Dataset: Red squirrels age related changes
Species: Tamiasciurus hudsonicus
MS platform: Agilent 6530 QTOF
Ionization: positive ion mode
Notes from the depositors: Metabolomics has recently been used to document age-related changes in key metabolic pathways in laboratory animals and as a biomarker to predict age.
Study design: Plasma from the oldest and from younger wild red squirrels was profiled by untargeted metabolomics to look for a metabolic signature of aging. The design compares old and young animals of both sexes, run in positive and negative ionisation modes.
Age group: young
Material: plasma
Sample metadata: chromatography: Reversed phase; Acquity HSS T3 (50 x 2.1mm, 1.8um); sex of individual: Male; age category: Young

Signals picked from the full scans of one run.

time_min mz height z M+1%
16.07 133.558 1.1e4 - -
16.07 287.236 5.5e3 - -
16.07 282.080 5.0e3 - -
16.07 521.273 4.9e3 - -
16.07 411.208 2.9e3 - -
16.07 210.046 2.7e3 - -
16.08 295.189 7.5e3 1 23
16.10 277.141 1.8e4 1 17
16.10 255.164 9.1e3 1 21
16.11 287.104 3.2e3 - -
16.11 307.158 3.0e3 - -
16.12 223.133 1.0e4 1 27
16.12 237.148 9.7e3 - -
16.15 514.283 3.6e3 1 35
16.15 207.136 3.3e3 - -
16.15 941.210 2.8e3 - -
16.17 143.963 6.9e3 - -
16.17 197.153 2.7e3 - -
16.19 492.315 3.0e3 - -
16.20 535.251 8.3e3 1 46
16.20 274.184 7.6e3 - -
16.20 301.216 4.6e3 - -
16.20 319.227 4.4e3 1 34
16.20 492.318 3.3e3 - -
16.20 477.249 3.3e3 1 39
16.21 463.270 1.1e4 1 28
16.21 287.234 2.8e3 - -
16.22 521.272 9.8e3 1 31
16.22 451.196 7.6e3 1 25
16.22 269.226 6.5e3 1 22
16.22 481.278 3.5e3 - -
16.22 445.258 2.9e3 - -
16.23 235.167 5.6e3 1 17
16.29 369.225 3.0e3 - -
16.30 425.217 4.1e3 - -
16.31 251.178 3.1e3 - -
16.32 250.178 1.6e4 - -
16.36 403.262 5.3e3 1 33
16.36 183.079 3.6e3 1 17
16.37 515.298 1.4e4 1 33
16.37 421.275 1.2e4 1 35
16.38 142.966 5.4e3 - -
16.38 235.168 4.5e3 1 23
16.40 777.694 9.5e3 1 20
16.40 264.158 4.9e3 - -
16.40 242.176 4.2e3 - -
16.41 183.137 3.1e3 - -
16.41 253.145 2.9e3 1 18
16.45 384.275 9.5e3 - -
16.46 209.186 2.9e3 - -
16.48 140.991 2.8e3 - -
16.50 240.052 4.6e3 - -
16.50 143.998 2.7e3 - -
16.52 168.983 3.2e3 - -
16.53 211.131 3.3e3 - -
16.56 439.197 3.4e3 - -
16.56 143.994 2.8e3 - -
16.57 376.270 4.8e3 1 29
16.57 171.137 3.3e3 - -
16.57 247.176 3.0e3 - -
16.57 330.265 9.7e3 1 20
16.58 277.180 5.1e3 1 21
16.58 532.295 3.7e3 1 36
16.58 193.121 3.1e3 - -
16.62 182.985 1.1e4 - -
16.62 451.196 4.5e3 1 25
16.62 235.169 3.9e3 1 19
16.64 404.208 1.2e4 1 26
16.67 143.960 6.9e3 - -
16.69 535.253 4.5e3 1 30
16.71 301.203 1.2e4 1 22
16.71 237.181 1.2e4 1 20
16.71 283.197 4.6e3 - -
16.72 318.227 4.6e3 - -
16.72 339.154 3.2e3 1 20
16.73 253.142 7.2e3 1 19
16.74 213.150 4.3e3 - -
16.75 195.137 3.0e3 - -
16.76 224.128 4.9e3 - -
16.76 271.087 4.2e3 1 21
16.77 321.242 4.0e3 1 27
16.77 271.091 4.0e3 1 23
16.77 240.069 2.8e3 - -
16.77 401.247 1.6e4 1 26
16.78 277.144 4.5e3 - -
16.81 295.189 1.0e4 1 22
16.82 429.211 3.0e3 - -
16.83 603.353 8.1e3 1 44
16.83 661.357 7.8e3 1 42
16.83 369.224 5.1e3 1 21
16.83 585.341 3.9e3 1 35
16.83 347.241 3.0e3 - -
16.84 499.300 4.0e3 1 31
16.87 680.002 4.6e3 3 123
16.88 279.158 1.7e4 1 16
16.88 257.174 4.6e3 1 23
16.88 281.174 3.1e3 - -
16.88 237.152 3.0e3 - -
16.89 239.164 4.2e3 - -
16.90 235.133 8.0e3 1 16
16.90 257.117 4.4e3 1 22
16.91 477.250 4.0e3 1 41
16.95 329.193 3.1e3 - -
16.96 288.290 4.4e3 - -
16.96 295.224 2.8e3 - -
16.97 353.231 1.2e4 1 24
16.98 321.238 2.8e3 - -
17.01 429.144 1.0e4 1 24
17.01 151.148 8.8e3 1 11
17.01 383.144 7.9e3 1 27
17.01 389.160 4.8e3 1 24
17.01 401.115 4.3e3 - -
17.01 376.268 3.7e3 - -
17.01 727.319 2.7e3 - -
17.02 399.111 1.4e4 1 23
17.02 125.133 1.1e4 - -
17.02 398.104 9.6e3 - -
17.02 95.086 6.8e3 1 8
17.02 345.193 6.3e3 1 22
17.04 409.165 2.7e3 1 31
17.05 592.370 6.3e3 1 37
17.05 313.181 3.0e3 1 27
17.06 288.202 6.5e3 - -
17.06 331.182 3.3e3 - -
17.07 661.355 2.8e3 1 40
17.07 337.237 4.4e3 - -
17.07 455.227 3.7e3 1 34
17.08 237.152 4.2e3 - -
17.08 359.220 3.0e3 - -
17.08 373.274 2.7e3 1 35
17.09 329.129 3.2e3 - -
17.09 342.264 3.0e3 1 35
17.09 142.065 2.8e3 - -
17.10 227.165 9.6e3 1 15
17.11 245.175 6.2e3 1 19
17.11 429.208 3.2e3 - -
17.12 269.211 1.2e4 1 18
17.12 235.134 8.2e3 1 19
17.12 289.143 8.0e3 - -
17.14 185.152 3.4e3 - -
17.15 233.151 5.2e3 - -
17.15 225.148 2.8e3 1 16
17.16 97.969 6.5e3 - -
17.17 257.173 4.9e3 1 13
17.17 552.337 6.0e3 - -
17.17 317.211 2.9e3 - -
17.18 274.275 1.6e4 1 17
17.18 299.201 3.9e3 1 24
17.20 167.013 5.9e3 - -
17.21 259.095 1.0e4 1 14
17.21 369.205 3.2e3 - -
17.22 292.095 6.0e3 1 23
17.22 163.040 3.2e3 - -
17.22 199.169 3.6e3 1 23
17.22 355.243 3.0e3 1 28
17.22 295.224 2.7e3 - -
17.23 426.248 1.0e4 1 32
17.23 386.254 4.8e3 - -
17.23 275.127 3.6e3 - -
17.24 249.186 1.8e4 1 18
17.24 285.207 1.5e4 1 19
17.24 341.168 6.2e3 1 27
17.24 303.217 6.1e3 1 24
17.25 285.208 1.5e4 1 19
17.25 239.163 5.1e3 - -
17.26 259.172 5.8e3 1 24
17.26 332.279 3.4e3 - -
17.26 357.138 2.9e3 - -
17.27 309.170 1.2e4 1 20
17.27 443.235 5.0e3 - -
17.29 207.137 3.6e3 - -
17.29 185.152 3.2e3 - -
17.30 272.257 3.9e3 - -
17.31 343.175 8.3e3 1 19
17.33 318.302 3.7e3 - -
17.33 501.248 2.8e3 1 28
17.34 292.094 5.9e3 - -
17.34 349.202 3.9e3 - -
17.35 371.187 3.7e3 1 32
17.36 237.150 3.0e3 - -
17.37 367.180 1.5e4 1 21
17.37 235.135 1.4e4 - -
17.37 213.150 1.4e4 - -
17.37 181.123 4.6e3 1 12
17.37 263.163 3.9e3 1 22
17.38 389.163 9.1e3 1 20
17.41 81.070 3.3e3 - -
17.41 170.057 3.0e3 - -
17.43 428.243 3.0e3 - -
17.43 345.168 2.7e3 - -
17.43 383.172 4.2e3 - -
17.43 272.102 4.2e3 - -
17.44 253.146 3.6e3 - -
17.45 207.136 4.1e3 - -
17.45 249.155 2.7e3 - -
17.47 283.174 7.1e3 - -
17.48 311.187 1.8e4 1 19
17.48 230.248 9.9e3 1 18
17.48 289.141 3.5e3 - -
17.49 155.081 3.7e3 - -
17.50 134.565 8.3e3 - -
17.50 268.125 5.5e3 - -
17.50 315.117 3.4e3 - -
17.51 273.103 1.2e4 - -
17.51 325.130 2.8e3 - -
17.53 309.203 6.7e3 1 19
17.53 231.613 3.1e3 2 37
17.53 341.230 7.1e3 1 22
17.53 217.085 4.2e3 - -
17.53 251.199 3.8e3 - -
17.53 415.233 2.7e3 1 32
17.54 279.056 4.7e3 1 14
17.54 234.590 4.3e3 - -
17.54 193.124 2.8e3 - -
17.55 158.055 1.1e4 2 24
17.55 321.243 9.5e3 - -
17.55 149.060 9.0e3 - -
17.55 303.231 5.7e3 - -
17.58 277.181 4.5e3 1 16
17.60 290.269 1.3e4 1 19
17.61 274.275 5.6e3 1 23
17.63 333.194 2.7e3 - -
17.63 289.237 7.5e3 - -
17.63 430.318 3.0e3 - -
17.63 107.029 2.8e3 - -
17.64 327.189 5.8e3 - -
17.64 235.204 5.4e3 - -
17.65 405.239 4.5e3 - -
17.66 239.162 2.9e3 - -
17.67 334.295 4.3e3 - -
17.67 235.139 3.5e3 - -
17.68 409.164 4.9e3 1 29
17.68 375.221 3.0e3 - -
17.68 251.164 2.9e3 - -
17.70 277.143 9.8e3 - -
17.70 237.150 5.6e3 - -
17.72 172.170 7.7e3 1 19
17.72 389.197 3.1e3 - -
17.72 535.254 2.9e3 1 36
17.73 606.385 8.0e3 1 37
17.73 235.167 3.4e3 - -
17.73 437.196 4.0e3 1 29
17.74 249.183 3.6e3 1 25
17.76 333.180 2.7e3 - -
17.78 113.964 4.1e3 - -
17.78 149.004 2.9e3 - -
17.79 292.095 4.7e3 - -
17.79 273.205 3.1e3 - -
17.79 287.129 2.8e3 - -
17.80 272.203 3.3e3 - -
17.81 158.998 1.2e4 - -
17.82 362.290 3.6e3 - -
17.83 139.966 3.0e3 - -
17.83 295.191 7.3e3 1 25
17.84 267.163 3.5e3 - -
17.85 289.142 5.2e3 1 18
17.85 317.192 4.1e3 - -
17.85 351.249 4.0e3 1 28
17.85 349.200 3.2e3 - -
17.85 430.316 2.9e3 1 44
17.85 549.267 2.8e3 - -
17.86 261.147 1.1e4 1 17
17.86 239.166 3.2e3 - -
17.86 309.206 2.7e3 - -
17.87 515.298 9.9e3 1 30
17.87 421.274 9.1e3 1 38
17.87 230.248 4.7e3 1 17
17.87 403.262 3.1e3 - -
17.88 353.231 4.3e3 1 24
17.88 357.203 2.9e3 - -
17.90 389.199 2.9e3 1 25
17.91 410.291 4.0e3 1 33
17.92 275.164 3.1e3 1 26
17.92 519.257 2.9e3 1 36
17.93 171.138 3.4e3 - -
17.93 461.255 2.8e3 - -
17.93 225.147 5.9e3 1 15
17.93 550.315 3.7e3 - -
17.97 269.176 1.5e4 1 17
17.97 344.227 1.3e4 1 21
17.97 251.165 1.2e4 1 21
17.97 345.228 3.3e3 - -
17.97 405.260 3.3e3 - -
18.00 606.386 2.9e3 - -
18.01 660.459 6.0e3 - -
18.01 833.811 3.8e3 2 142
18.01 783.077 3.2e3 2 47
18.01 830.815 3.2e3 2 62
18.01 782.825 2.9e3 2 83
18.02 828.314 1.8e4 2 123
18.02 659.858 1.2e4 1 21
18.02 660.058 1.2e4 1 12
18.02 435.290 9.8e3 1 38
18.02 659.658 6.4e3 1 57
18.02 453.301 6.2e3 1 38
18.02 834.060 5.5e3 2 77
18.02 663.052 5.0e3 1 38
18.02 663.450 4.7e3 1 30
18.02 810.582 4.0e3 2 86
18.02 818.565 3.2e3 - -
18.02 810.337 2.9e3 2 152
18.02 421.274 2.7e3 1 37
18.03 817.073 1.0e4 2 63
18.03 660.258 8.1e3 - -
18.03 817.218 7.9e3 - -
18.03 663.252 5.4e3 - -
18.03 828.064 8.2e3 - -
18.03 479.335 4.5e3 1 36
18.03 662.853 3.8e3 - -
18.03 663.652 3.5e3 - -
18.04 409.259 5.1e3 1 35
18.05 519.329 6.7e3 1 33
18.06 356.280 1.2e4 1 23
18.06 368.280 3.5e3 - -
18.06 277.145 2.7e3 - -
18.08 550.315 4.2e3 - -
18.08 572.298 3.0e3 - -
18.08 761.316 7.1e3 2 48
18.09 761.067 7.7e3 2 69
18.09 760.818 4.7e3 1 72
18.10 280.190 4.5e3 - -
18.12 697.305 2.7e3 1 40
18.13 344.280 5.6e3 1 32
18.13 351.216 4.9e3 1 25
18.13 267.159 8.8e3 - -
18.13 283.188 3.0e3 1 24
18.14 227.166 4.3e3 1 16
18.15 129.128 3.1e3 - -
18.15 111.117 3.0e3 - -
18.16 241.179 5.0e3 1 18
18.16 140.993 2.8e3 - -
18.17 269.212 1.2e4 1 25
18.17 281.175 8.2e3 1 19
18.17 139.967 2.9e3 - -
18.17 303.159 2.9e3 - -
18.18 796.102 5.1e3 - -
18.19 251.165 4.5e3 - -
18.20 954.525 9.7e3 1 48
18.20 795.772 7.2e3 - -
18.20 954.328 3.5e3 - -
18.21 954.924 1.4e4 1 10
18.21 795.604 4.7e3 3 142
18.22 954.725 1.3e4 1 20
18.22 955.124 1.1e4 - -
18.22 955.323 7.1e3 - -
18.23 403.246 7.0e3 1 28
18.26 746.810 6.3e3 2 73
18.26 225.147 5.7e3 1 17
18.26 746.562 3.3e3 - -
18.26 297.187 3.0e3 - -
18.27 747.065 5.9e3 2 46
18.27 995.080 5.0e3 3 163
18.28 747.060 6.2e3 1 19
18.29 410.291 8.2e3 1 31
18.29 128.988 6.9e3 - -
18.29 363.101 5.4e3 1 25
18.29 341.119 4.8e3 1 28
18.30 351.242 1.0e4 1 25
18.30 237.150 6.0e3 1 17
18.31 291.135 3.5e3 - -
18.31 279.157 2.8e3 - -
18.32 155.143 3.8e3 - -
18.33 235.135 1.5e4 1 18
18.33 267.162 5.6e3 1 24
18.33 443.230 3.2e3 - -
18.33 149.060 7.4e3 1 14
18.33 111.118 5.9e3 1 13
18.33 199.170 5.6e3 1 18
18.33 315.126 2.9e3 1 25
18.35 418.263 3.9e3 1 35
18.36 277.183 2.9e3 - -
18.38 519.329 3.8e3 1 35
18.38 497.347 3.8e3 1 39
18.38 695.290 3.2e3 - -
18.39 674.136 1.4e4 1 44
18.39 651.146 1.1e4 1 47
18.39 348.080 3.5e3 2 38
18.40 327.216 6.5e3 1 25
18.41 309.206 7.3e3 1 21
18.41 382.295 4.5e3 1 26
18.42 158.008 2.8e3 - -
18.43 314.216 8.1e3 - -
18.43 814.834 3.4e3 1 77
18.43 183.138 1.3e4 1 13
18.45 669.185 3.8e3 - -
18.45 337.207 3.7e3 - -
18.46 351.236 1.2e4 1 31
18.46 669.178 3.7e3 1 55
18.47 263.162 7.1e3 - -
18.47 335.220 3.0e3 - -
18.50 633.258 7.3e3 1 36
18.50 285.220 5.2e3 - -
18.50 311.218 3.5e3 - -
18.50 541.288 2.9e3 - -
18.51 560.264 1.3e4 1 29
18.51 461.255 9.9e3 - -
18.51 501.269 6.5e3 - -
18.51 572.227 5.7e3 - -
18.51 345.192 3.5e3 - -
18.51 550.310 3.3e3 1 38
